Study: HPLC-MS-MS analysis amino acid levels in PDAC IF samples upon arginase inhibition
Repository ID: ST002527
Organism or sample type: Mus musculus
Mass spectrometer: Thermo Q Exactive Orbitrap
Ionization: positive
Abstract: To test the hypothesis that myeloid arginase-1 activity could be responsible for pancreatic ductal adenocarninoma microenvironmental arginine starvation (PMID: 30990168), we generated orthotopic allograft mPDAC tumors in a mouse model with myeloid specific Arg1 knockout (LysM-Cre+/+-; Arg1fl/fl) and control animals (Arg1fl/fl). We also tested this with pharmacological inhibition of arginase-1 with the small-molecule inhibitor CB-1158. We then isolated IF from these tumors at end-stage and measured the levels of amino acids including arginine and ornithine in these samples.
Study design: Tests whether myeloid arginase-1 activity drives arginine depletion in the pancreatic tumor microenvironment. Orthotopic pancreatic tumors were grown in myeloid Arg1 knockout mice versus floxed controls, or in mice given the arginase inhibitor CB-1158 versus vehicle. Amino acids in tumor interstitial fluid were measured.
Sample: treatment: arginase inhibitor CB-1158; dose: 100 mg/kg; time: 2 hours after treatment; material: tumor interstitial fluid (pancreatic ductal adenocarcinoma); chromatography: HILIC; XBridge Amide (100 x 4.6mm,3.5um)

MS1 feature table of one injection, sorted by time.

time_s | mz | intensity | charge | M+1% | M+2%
844 | 258.217 | 2.6e4 | - | - | -
846 | 286.248 | 2.3e5 | 1 | 17 | -
846 | 146.159 | 5.3e4 | - | - | -
856 | 123.055 | 6.9e5 | - | - | -
861 | 74.096 | 6.9e5 | - | - | -
872 | 146.171 | 7.9e4 | - | - | -
872 | 160.180 | 4.5e4 | - | - | -
872 | 204.220 | 2.6e4 | - | - | -
873 | 123.055 | 6.3e5 | - | - | -
873 | 146.159 | 9.6e4 | - | - | -
873 | 146.160 | 7.1e4 | - | - | -
873 | 210.267 | 3.3e4 | - | - | -
887 | 266.151 | 2.7e4 | - | - | -
888 | 346.331 | 5.3e5 | 1 | 21 | -
888 | 372.346 | 8.2e4 | 1 | 28 | -
888 | 287.252 | 5.0e4 | - | - | -
888 | 374.362 | 3.4e4 | - | - | -
888 | 186.995 | 3.1e4 | - | - | -
